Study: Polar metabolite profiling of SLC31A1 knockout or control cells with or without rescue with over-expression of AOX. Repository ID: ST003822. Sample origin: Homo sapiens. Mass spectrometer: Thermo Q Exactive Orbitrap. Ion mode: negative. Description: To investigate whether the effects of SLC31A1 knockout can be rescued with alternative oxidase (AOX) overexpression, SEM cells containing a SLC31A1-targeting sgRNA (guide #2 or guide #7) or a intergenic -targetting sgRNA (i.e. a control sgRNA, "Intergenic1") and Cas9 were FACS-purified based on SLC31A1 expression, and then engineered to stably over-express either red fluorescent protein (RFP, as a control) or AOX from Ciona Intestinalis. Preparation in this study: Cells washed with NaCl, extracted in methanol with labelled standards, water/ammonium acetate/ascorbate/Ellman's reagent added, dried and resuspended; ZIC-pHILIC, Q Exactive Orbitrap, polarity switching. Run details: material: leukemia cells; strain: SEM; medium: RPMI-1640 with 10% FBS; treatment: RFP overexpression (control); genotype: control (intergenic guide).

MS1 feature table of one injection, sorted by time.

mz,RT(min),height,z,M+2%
121.030,0.15,3.1e5,-,-
135.945,0.20,2.1e5,-,-
135.945,0.27,2.2e5,-,-
121.030,0.34,3.2e5,-,-
89.025,0.55,3.3e5,-,-
121.030,0.62,3.2e5,-,-
80.965,0.67,4.0e5,-,-
91.022,0.74,3.5e5,-,-
121.030,0.84,3.1e5,-,-
91.022,1.01,3.8e5,1,-
121.030,1.16,3.3e5,-,-
819.524,1.45,2.0e5,1,-
867.524,1.45,1.3e5,-,-
866.514,1.45,1.1e5,-,-
821.538,1.45,1.0e5,-,-
869.538,1.45,7.0e4,-,-
534.303,1.47,9.0e4,-,-
747.522,1.48,3.8e5,-,-
865.511,1.48,1.8e5,-,-
773.540,1.48,1.0e5,-,-
484.306,1.50,2.8e5,1,-
788.552,1.50,1.1e6,-,-
654.306,1.50,8.9e5,1,5
883.542,1.50,5.7e5,1,-
786.536,1.50,3.8e5,1,-
836.552,1.50,3.7e5,1,-
339.201,1.50,2.9e5,1,-
888.573,1.50,2.5e5,-,-
835.538,1.50,2.3e5,-,-
812.550,1.50,2.2e5,1,-
838.568,1.50,2.0e5,1,-
775.556,1.50,1.7e5,-,-
862.561,1.50,1.5e5,-,-
911.572,1.50,1.1e5,-,-
98.398,1.50,1.1e5,-,-
858.531,1.50,8.0e4,-,-
394.272,1.50,7.4e4,-,-
325.185,1.52,9.6e5,1,-
265.148,1.52,1.1e5,-,-
463.265,1.52,8.8e4,-,-
311.169,1.53,1.1e6,1,4
887.568,1.53,6.2e5,-,-
297.154,1.53,6.0e5,1,-
789.555,1.53,5.3e5,-,-
834.534,1.53,4.3e5,-,-
760.521,1.53,3.6e5,1,-
861.558,1.53,2.7e5,-,-
811.538,1.53,1.7e5,-,-
945.363,1.53,1.3e5,1,-
857.526,1.53,1.3e5,-,-
393.770,1.53,1.2e5,-,-
282.281,1.53,1.1e5,-,-
298.943,1.53,9.3e4,-,-
913.587,1.53,8.4e4,-,-
626.275,1.55,1.3e5,-,-
722.518,1.55,6.2e5,-,-
764.531,1.55,5.4e5,1,-
281.249,1.55,4.6e5,-,-
767.550,1.55,4.6e5,-,-
284.260,1.55,4.5e5,-,-
810.535,1.55,3.3e5,-,-
179.017,1.55,2.3e5,-,-
863.572,1.55,2.2e5,-,-
269.249,1.55,2.0e5,-,-
241.218,1.55,1.8e5,-,-
749.539,1.55,1.7e5,-,-
336.013,1.55,1.3e5,-,-
746.517,1.55,1.2e5,-,-
716.528,1.55,1.2e5,-,-
738.512,1.55,1.2e5,-,-
341.061,1.55,1.1e5,-,-
289.024,1.55,9.7e4,-,-
279.233,1.55,9.4e4,-,-
454.969,1.57,1.5e6,1,-
349.009,1.57,1.5e6,-,-
364.988,1.57,1.3e6,1,15
276.988,1.57,7.1e5,1,-
312.291,1.57,4.0e5,1,-
485.992,1.57,2.1e5,-,-
257.990,1.57,2.0e5,-,-
388.062,1.57,1.5e5,-,-
328.287,1.57,1.4e5,-,-
363.979,1.57,1.4e5,-,-
265.029,1.57,1.1e6,1,-
766.547,1.57,8.2e5,-,-
180.013,1.57,7.8e5,-,-
275.980,1.57,6.9e5,-,-
259.984,1.57,4.5e5,-,-
750.552,1.57,4.3e5,1,23
391.025,1.57,4.3e5,-,-
420.034,1.57,4.3e5,1,-
748.534,1.57,4.2e5,-,-
224.003,1.57,4.2e5,-,-
212.003,1.57,3.4e5,-,-
305.019,1.57,3.3e5,-,-
151.981,1.57,2.9e5,-,-
168.966,1.57,2.8e5,-,-
185.969,1.57,2.3e5,-,-
122.991,1.57,2.2e5,-,-
105.751,1.57,1.8e5,-,-
